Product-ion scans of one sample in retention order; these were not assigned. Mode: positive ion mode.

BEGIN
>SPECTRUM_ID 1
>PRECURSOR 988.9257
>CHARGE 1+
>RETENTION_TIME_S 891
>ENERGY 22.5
#m/z	abundance
74.0966	0.013
88.1122	0.054
102.1279	1.000
END

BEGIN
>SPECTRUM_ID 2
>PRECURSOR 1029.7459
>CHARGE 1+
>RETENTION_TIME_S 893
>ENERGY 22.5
#m/z	abundance
110.8567	0.036
116.1432	0.060
137.8270	0.036
142.9482	1.000
146.9297	0.036
587.5286	0.048
909.7861	0.435
910.2125	0.051
END

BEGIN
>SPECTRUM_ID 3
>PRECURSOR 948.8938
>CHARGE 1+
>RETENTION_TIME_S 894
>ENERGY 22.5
#m/z	abundance
88.1122	1.000
END

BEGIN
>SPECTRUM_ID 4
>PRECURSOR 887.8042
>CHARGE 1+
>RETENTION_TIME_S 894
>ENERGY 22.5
#m/z	abundance
95.0856	0.187
265.2538	0.130
288.1685	0.114
515.7806	0.120
564.3509	0.124
577.5230	0.376
603.5327	0.198
605.5502	1.000
631.5602	0.399
887.7964	0.430
END

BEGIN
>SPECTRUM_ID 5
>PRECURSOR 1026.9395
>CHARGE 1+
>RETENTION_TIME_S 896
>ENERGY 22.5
#m/z	abundance
88.1121	1.000
114.0660	0.039
175.0327	0.021
288.8656	0.020
397.2532	0.020
408.1189	0.023
772.3638	0.026
END

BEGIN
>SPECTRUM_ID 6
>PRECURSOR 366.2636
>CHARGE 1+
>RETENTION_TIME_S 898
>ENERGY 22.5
#m/z	abundance
88.1121	1.000
91.2323	0.013
END

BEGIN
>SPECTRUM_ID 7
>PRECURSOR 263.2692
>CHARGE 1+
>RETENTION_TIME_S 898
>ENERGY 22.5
#m/z	abundance
132.1383	1.000
142.9483	0.013
146.1534	0.010
164.9301	0.129
244.8965	0.012
END

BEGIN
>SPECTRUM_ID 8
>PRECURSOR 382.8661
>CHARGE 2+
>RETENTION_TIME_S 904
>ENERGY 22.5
#m/z	abundance
91.2325	0.071
91.2376	0.042
102.1277	0.055
142.9485	0.059
164.9301	0.587
244.8953	0.043
262.9072	0.225
266.8777	0.446
284.8888	1.000
364.8553	0.054
END

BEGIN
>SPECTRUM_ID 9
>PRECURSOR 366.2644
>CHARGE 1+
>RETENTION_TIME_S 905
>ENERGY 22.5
#m/z	abundance
88.1121	1.000
91.2324	0.038
END

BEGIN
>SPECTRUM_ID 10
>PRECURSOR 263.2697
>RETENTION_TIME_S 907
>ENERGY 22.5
#m/z	abundance
86.0964	0.011
132.1383	1.000
142.9485	0.092
146.1541	0.028
164.9301	0.522
244.8961	0.087
END

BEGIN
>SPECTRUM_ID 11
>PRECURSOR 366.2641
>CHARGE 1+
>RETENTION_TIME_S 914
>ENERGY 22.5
#m/z	abundance
88.1121	1.000
91.2338	0.022
END

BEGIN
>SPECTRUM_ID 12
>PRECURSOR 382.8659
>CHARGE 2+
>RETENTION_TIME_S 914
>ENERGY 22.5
#m/z	abundance
88.1120	0.056
91.2349	0.107
99.8504	0.049
102.1277	0.050
142.9486	0.051
164.9303	0.583
227.5341	0.051
262.9072	0.172
266.8782	0.359
284.8883	1.000
END

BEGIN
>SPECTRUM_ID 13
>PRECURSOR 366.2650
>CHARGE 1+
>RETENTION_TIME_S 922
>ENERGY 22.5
#m/z	abundance
88.1122	1.000
91.2360	0.014
END

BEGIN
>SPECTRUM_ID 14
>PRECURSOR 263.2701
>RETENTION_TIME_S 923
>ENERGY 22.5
#m/z	abundance
86.0965	0.012
132.1384	1.000
142.9483	0.116
146.1544	0.026
164.9302	0.687
244.8966	0.124
END

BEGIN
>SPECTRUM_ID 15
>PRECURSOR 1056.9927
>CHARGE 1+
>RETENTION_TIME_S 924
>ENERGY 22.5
#m/z	abundance
73.0915	0.017
88.1122	1.000
102.1279	0.026
249.3147	0.020
365.0971	0.022
387.4436	0.021
534.0787	0.025
767.6776	0.025
902.6143	0.025
END

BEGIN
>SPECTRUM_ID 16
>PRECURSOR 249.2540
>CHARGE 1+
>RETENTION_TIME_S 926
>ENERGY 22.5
#m/z	abundance
86.0966	0.013
118.0866	0.014
118.1227	0.308
132.1383	1.000
END

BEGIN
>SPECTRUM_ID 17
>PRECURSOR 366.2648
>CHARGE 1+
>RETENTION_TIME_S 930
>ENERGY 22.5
#m/z	abundance
88.1122	1.000
91.2353	0.016
END

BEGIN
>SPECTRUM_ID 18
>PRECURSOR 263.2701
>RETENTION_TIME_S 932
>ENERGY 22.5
#m/z	abundance
86.0965	0.012
132.1384	1.000
142.9483	0.092
146.1539	0.024
164.9302	0.578
244.8963	0.099
END

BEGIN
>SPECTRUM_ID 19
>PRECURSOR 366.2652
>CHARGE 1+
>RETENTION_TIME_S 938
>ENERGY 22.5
#m/z	abundance
88.1122	1.000
91.2346	0.019
END

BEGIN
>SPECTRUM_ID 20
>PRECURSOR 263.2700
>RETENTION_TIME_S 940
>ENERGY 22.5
#m/z	abundance
132.1383	1.000
142.9481	0.095
146.1540	0.023
164.9301	0.580
244.8964	0.080
END

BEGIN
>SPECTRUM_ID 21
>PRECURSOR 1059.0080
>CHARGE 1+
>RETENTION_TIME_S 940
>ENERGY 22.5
#m/z	abundance
86.0145	0.030
88.0131	0.031
88.1121	1.000
113.0424	0.027
198.0835	0.036
217.9620	0.036
445.7327	0.038
943.0920	0.041
END

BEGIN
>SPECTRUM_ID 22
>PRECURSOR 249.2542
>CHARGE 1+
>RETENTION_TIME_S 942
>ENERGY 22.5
#m/z	abundance
118.1227	0.287
132.1383	1.000
249.2539	0.014
END

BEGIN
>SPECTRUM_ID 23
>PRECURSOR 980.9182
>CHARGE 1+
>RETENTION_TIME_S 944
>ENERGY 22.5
#m/z	abundance
81.0701	1.000
88.0133	0.291
95.0856	0.613
109.1013	0.431
121.1010	0.549
123.1168	0.368
133.1020	0.251
135.1171	0.472
149.1321	0.583
177.1645	0.359
END

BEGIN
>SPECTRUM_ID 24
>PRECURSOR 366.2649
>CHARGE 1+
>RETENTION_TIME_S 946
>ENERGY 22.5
#m/z	abundance
88.1122	1.000
91.2346	0.018
END

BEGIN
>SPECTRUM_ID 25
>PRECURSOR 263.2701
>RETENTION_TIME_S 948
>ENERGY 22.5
#m/z	abundance
86.0964	0.017
132.1383	1.000
142.9482	0.079
146.1539	0.026
164.9301	0.513
244.8967	0.071
END

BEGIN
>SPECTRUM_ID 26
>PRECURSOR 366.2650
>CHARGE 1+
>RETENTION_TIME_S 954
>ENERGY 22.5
#m/z	abundance
88.1122	1.000
91.2354	0.016
END

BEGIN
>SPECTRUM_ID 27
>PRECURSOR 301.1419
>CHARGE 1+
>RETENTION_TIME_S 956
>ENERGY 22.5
#m/z	abundance
69.9950	0.017
80.8972	0.016
88.1121	0.029
102.1279	0.033
262.2296	0.017
301.1411	1.000
END

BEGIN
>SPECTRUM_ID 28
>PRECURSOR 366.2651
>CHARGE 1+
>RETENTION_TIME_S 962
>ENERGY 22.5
#m/z	abundance
88.1122	1.000
91.2327	0.010
END

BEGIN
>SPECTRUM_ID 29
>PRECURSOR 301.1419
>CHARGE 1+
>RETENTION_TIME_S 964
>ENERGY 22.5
#m/z	abundance
51.0786	0.014
66.9432	0.015
88.1122	0.021
102.1280	0.027
108.0245	0.016
301.1411	1.000
END

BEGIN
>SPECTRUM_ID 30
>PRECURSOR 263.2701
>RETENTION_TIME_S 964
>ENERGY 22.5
#m/z	abundance
86.0965	0.016
132.1383	1.000
142.9481	0.073
146.1536	0.018
164.9301	0.480
244.8966	0.071
END

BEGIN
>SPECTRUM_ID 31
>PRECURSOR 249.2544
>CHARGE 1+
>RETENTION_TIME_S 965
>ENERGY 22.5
#m/z	abundance
86.0965	0.014
118.1227	0.323
132.1384	1.000
249.2543	0.010
END

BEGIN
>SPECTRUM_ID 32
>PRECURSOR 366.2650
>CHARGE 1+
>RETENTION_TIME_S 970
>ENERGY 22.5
#m/z	abundance
88.1122	1.000
END

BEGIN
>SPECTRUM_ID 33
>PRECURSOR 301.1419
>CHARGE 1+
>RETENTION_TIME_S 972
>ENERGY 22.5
#m/z	abundance
88.1124	0.014
102.1279	0.019
108.9409	0.015
148.9674	0.016
230.2647	0.019
248.1940	0.019
264.1574	0.015
301.1413	1.000
END

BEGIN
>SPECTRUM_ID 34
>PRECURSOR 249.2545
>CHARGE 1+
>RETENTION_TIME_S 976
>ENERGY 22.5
#m/z	abundance
118.1227	0.333
132.1383	1.000
END

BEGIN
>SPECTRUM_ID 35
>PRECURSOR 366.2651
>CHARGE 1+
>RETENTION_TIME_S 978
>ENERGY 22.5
#m/z	abundance
88.1121	1.000
91.2359	0.016
END

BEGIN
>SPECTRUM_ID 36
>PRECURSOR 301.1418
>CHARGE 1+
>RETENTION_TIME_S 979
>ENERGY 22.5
#m/z	abundance
50.9864	0.015
102.1278	0.029
207.9981	0.019
301.1414	1.000
END

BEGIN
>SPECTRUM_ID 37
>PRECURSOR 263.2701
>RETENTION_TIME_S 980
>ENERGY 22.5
#m/z	abundance
86.0963	0.015
132.1383	1.000
142.9482	0.072
146.1539	0.013
164.9302	0.384
244.8965	0.055
END

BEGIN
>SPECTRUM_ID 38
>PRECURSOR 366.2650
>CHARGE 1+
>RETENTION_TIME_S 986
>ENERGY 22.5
#m/z	abundance
88.1122	1.000
91.2353	0.021
END

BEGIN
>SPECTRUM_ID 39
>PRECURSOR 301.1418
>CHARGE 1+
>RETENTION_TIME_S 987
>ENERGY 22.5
#m/z	abundance
72.0402	0.016
88.1118	0.031
280.0892	0.018
301.1410	1.000
END

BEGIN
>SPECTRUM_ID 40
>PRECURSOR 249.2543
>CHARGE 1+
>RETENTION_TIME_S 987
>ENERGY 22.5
#m/z	abundance
86.0965	0.011
118.0866	0.012
118.1227	0.289
132.1383	1.000
249.2547	0.013
END

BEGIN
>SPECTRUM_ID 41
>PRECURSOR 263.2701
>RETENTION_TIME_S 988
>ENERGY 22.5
#m/z	abundance
86.0962	0.014
132.1383	1.000
142.9482	0.066
146.1541	0.025
164.9302	0.411
244.8963	0.058
END

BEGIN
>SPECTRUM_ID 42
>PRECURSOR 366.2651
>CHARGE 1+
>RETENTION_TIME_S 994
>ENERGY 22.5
#m/z	abundance
88.1122	1.000
91.2357	0.014
END

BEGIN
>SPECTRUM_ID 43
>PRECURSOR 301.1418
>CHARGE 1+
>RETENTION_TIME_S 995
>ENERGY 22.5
#m/z	abundance
65.0093	0.013
88.1121	0.028
102.1276	0.023
301.1411	1.000
END

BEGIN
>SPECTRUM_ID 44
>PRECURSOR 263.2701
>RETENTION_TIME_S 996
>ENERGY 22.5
#m/z	abundance
86.0967	0.015
132.1384	1.000
142.9481	0.068
146.1543	0.017
164.9302	0.406
244.8965	0.068
END

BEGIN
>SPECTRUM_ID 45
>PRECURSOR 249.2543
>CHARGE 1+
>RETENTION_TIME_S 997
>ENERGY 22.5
#m/z	abundance
86.0965	0.015
118.1227	0.327
132.1384	1.000
249.2529	0.019
END

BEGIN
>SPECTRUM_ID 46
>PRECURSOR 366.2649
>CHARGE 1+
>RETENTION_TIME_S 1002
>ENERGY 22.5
#m/z	abundance
88.1122	1.000
91.2332	0.014
END

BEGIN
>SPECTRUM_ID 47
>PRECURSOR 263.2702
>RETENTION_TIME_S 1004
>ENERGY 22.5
#m/z	abundance
86.0962	0.014
132.1383	1.000
142.9481	0.071
164.9302	0.415
244.8964	0.055
END

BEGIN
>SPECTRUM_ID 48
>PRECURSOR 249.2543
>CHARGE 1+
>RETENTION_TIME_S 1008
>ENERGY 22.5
#m/z	abundance
118.1227	0.314
132.1383	1.000
END

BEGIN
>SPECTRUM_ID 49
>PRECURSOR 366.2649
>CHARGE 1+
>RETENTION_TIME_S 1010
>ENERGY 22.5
#m/z	abundance
88.1122	1.000
91.2362	0.012
END

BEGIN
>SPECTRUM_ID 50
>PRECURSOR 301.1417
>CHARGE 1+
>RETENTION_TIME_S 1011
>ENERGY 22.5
#m/z	abundance
60.9729	0.014
88.1121	0.020
88.9398	0.019
93.9932	0.017
96.9048	0.021
175.2080	0.017
186.2268	0.019
301.1415	1.000
END

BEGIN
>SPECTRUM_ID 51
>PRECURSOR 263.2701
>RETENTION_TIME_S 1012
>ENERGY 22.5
#m/z	abundance
132.1383	1.000
142.9483	0.056
146.1541	0.020
164.9302	0.383
244.8958	0.051
END

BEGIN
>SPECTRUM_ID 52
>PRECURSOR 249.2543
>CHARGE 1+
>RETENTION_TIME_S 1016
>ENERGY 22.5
#m/z	abundance
86.0966	0.011
118.0866	0.012
118.1227	0.329
132.1383	1.000
END

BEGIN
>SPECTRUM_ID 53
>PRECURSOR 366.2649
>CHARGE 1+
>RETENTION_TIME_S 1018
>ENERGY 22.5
#m/z	abundance
88.1122	1.000
91.2346	0.012
END

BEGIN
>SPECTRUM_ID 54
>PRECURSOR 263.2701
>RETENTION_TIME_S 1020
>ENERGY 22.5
#m/z	abundance
132.1383	1.000
142.9481	0.060
146.1541	0.016
164.9301	0.346
244.8960	0.044
END

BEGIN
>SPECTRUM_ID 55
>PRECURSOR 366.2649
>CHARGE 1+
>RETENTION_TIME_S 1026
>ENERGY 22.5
#m/z	abundance
88.1122	1.000
91.2339	0.012
END

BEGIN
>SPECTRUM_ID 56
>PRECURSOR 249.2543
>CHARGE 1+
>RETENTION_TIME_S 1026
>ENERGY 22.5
#m/z	abundance
86.0968	0.011
118.1226	0.330
132.1383	1.000
249.2548	0.012
END

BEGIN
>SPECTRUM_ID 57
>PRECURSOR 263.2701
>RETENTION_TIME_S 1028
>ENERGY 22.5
#m/z	abundance
86.0963	0.019
132.1383	1.000
142.9482	0.051
146.1540	0.022
164.9302	0.320
244.8959	0.054
END

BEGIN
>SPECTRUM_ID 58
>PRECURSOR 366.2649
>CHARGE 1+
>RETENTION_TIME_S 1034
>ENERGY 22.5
#m/z	abundance
88.1122	1.000
91.2331	0.012
END

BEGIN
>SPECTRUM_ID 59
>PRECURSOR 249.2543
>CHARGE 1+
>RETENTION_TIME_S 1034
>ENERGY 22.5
#m/z	abundance
86.0966	0.016
118.1226	0.298
132.1383	1.000
END

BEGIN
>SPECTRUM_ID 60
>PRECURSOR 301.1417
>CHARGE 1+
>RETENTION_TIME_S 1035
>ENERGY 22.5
#m/z	abundance
74.9280	0.016
88.1122	0.017
102.1283	0.021
142.8930	0.019
188.0559	0.018
224.7760	0.017
274.9802	0.016
301.1411	1.000
END

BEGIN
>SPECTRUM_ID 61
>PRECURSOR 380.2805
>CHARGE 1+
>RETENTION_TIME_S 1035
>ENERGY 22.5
#m/z	abundance
60.0813	0.012
91.2362	0.027
102.1278	1.000
END

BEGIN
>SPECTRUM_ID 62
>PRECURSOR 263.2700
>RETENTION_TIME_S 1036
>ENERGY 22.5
#m/z	abundance
86.0964	0.014
132.1383	1.000
142.9480	0.054
146.1539	0.028
164.9302	0.308
244.8960	0.048
END

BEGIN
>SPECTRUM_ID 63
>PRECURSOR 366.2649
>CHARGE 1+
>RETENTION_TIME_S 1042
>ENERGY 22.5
#m/z	abundance
88.1122	1.000
91.2327	0.011
END

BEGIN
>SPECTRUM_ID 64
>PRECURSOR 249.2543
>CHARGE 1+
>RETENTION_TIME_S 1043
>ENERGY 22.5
#m/z	abundance
118.1227	0.271
132.1383	1.000
249.2536	0.025
END

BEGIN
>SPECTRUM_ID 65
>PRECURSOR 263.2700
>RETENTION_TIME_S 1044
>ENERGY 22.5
#m/z	abundance
86.0965	0.018
132.1383	1.000
142.9481	0.052
146.1542	0.028
164.9301	0.337
244.8967	0.049
END

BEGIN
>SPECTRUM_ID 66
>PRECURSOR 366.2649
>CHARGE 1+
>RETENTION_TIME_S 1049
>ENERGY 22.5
#m/z	abundance
88.1122	1.000
END

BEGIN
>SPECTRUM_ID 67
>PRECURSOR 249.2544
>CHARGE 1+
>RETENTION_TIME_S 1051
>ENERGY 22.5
#m/z	abundance
86.0966	0.015
118.1227	0.351
132.1383	1.000
249.2545	0.014
END

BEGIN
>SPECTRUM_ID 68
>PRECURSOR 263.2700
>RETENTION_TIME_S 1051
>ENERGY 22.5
#m/z	abundance
86.0965	0.016
132.1383	1.000
142.9485	0.050
146.1542	0.029
164.9301	0.345
244.8957	0.052
END

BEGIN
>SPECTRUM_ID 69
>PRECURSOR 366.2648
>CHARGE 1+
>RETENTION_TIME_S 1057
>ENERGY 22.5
#m/z	abundance
88.1122	1.000
END

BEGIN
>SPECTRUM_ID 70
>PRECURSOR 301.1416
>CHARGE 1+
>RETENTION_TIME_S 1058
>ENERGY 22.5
#m/z	abundance
58.9142	0.014
67.0304	0.015
70.0477	0.016
88.1118	0.021
176.1808	0.018
221.9664	0.021
251.0117	0.018
265.3022	0.017
301.1412	1.000
END

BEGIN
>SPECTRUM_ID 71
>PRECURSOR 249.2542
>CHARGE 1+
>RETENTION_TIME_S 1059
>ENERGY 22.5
#m/z	abundance
86.0965	0.010
118.1227	0.311
132.1383	1.000
END

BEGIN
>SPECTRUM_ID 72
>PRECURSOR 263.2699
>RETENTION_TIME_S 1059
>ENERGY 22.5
#m/z	abundance
86.0964	0.012
132.1383	1.000
142.9481	0.050
146.1541	0.020
164.9301	0.271
244.8961	0.037
263.2693	0.013
END

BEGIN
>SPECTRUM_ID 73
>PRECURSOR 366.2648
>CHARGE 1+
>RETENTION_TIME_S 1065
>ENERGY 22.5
#m/z	abundance
88.1122	1.000
END

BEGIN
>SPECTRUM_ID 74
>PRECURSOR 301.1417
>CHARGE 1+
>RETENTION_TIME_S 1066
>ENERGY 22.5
#m/z	abundance
59.0052	0.016
88.1122	0.037
107.8834	0.019
202.1245	0.019
273.8173	0.022
301.1411	1.000
END

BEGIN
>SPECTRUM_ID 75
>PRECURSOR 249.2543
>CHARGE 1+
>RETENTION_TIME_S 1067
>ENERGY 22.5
#m/z	abundance
86.0965	0.011
118.1226	0.323
132.1383	1.000
END

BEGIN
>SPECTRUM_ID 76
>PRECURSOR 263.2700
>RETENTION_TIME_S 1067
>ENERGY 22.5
#m/z	abundance
132.1383	1.000
142.9482	0.053
146.1543	0.024
164.9301	0.350
244.8965	0.045
END

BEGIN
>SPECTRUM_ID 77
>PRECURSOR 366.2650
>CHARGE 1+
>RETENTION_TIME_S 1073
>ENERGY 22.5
#m/z	abundance
88.1122	1.000
91.2357	0.019
END

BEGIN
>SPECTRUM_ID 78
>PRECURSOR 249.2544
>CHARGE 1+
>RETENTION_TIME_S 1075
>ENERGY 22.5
#m/z	abundance
86.0965	0.020
118.0863	0.028
118.1227	0.297
132.1384	1.000
END

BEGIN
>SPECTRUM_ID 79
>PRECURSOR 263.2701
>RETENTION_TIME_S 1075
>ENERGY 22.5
#m/z	abundance
86.0963	0.018
132.1384	1.000
142.9482	0.077
146.1538	0.029
164.9302	0.425
244.8967	0.059
263.2697	0.015
END

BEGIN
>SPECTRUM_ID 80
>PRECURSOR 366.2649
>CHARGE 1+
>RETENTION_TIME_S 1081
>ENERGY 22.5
#m/z	abundance
88.1122	1.000
END

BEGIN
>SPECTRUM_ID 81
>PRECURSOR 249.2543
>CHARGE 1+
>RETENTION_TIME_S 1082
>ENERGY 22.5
#m/z	abundance
86.0964	0.011
118.0862	0.016
118.1227	0.301
132.1383	1.000
END

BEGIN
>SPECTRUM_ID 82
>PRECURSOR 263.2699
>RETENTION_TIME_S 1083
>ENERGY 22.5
#m/z	abundance
132.1383	1.000
142.9481	0.129
146.1543	0.020
164.9301	0.764
244.8961	0.134
END

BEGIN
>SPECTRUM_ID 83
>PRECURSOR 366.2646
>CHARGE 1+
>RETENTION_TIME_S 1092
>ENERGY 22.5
#m/z	abundance
88.1121	1.000
END

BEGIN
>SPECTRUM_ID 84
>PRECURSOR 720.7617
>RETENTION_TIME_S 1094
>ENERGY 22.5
#m/z	abundance
64.8944	0.060
77.0619	0.046
256.9215	0.059
404.8465	0.279
408.8170	0.100
426.8314	0.417
470.7741	0.081
488.7831	0.235
506.7968	0.696
524.8047	1.000
END

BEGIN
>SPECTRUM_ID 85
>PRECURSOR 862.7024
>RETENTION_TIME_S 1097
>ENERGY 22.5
#m/z	abundance
197.9287	0.197
405.8985	0.230
550.7521	0.739
556.7608	0.204
568.7663	1.000
630.7248	0.270
646.5533	0.216
648.7344	0.320
666.7457	0.375
739.8002	0.203
END

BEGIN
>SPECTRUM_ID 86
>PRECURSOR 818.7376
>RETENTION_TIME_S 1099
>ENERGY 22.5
#m/z	abundance
124.1232	0.041
150.0706	0.036
250.1908	0.038
406.1025	0.043
426.8288	0.272
506.7947	0.371
524.8047	1.000
586.3064	0.043
646.7128	0.039
748.3463	0.043
END

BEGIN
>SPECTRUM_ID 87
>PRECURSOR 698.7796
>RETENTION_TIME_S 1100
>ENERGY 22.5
#m/z	abundance
135.0664	0.021
284.8882	0.043
386.8360	0.154
404.8466	1.000
456.5078	0.025
502.8228	0.109
579.3550	0.030
END

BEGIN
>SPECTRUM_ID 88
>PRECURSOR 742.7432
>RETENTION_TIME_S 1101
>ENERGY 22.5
#m/z	abundance
202.2061	0.044
426.8253	0.064
431.7952	0.051
474.3626	0.048
510.7683	0.343
528.7753	0.928
546.7878	1.000
605.7640	0.055
END

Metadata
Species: Homo sapiens
Instrument: Thermo Q Exactive Orbitrap
Treatment: untreated control
Method: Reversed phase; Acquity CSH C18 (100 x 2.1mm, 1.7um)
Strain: HepG2
Time: 24 h
Material: HepG2 cells
Project: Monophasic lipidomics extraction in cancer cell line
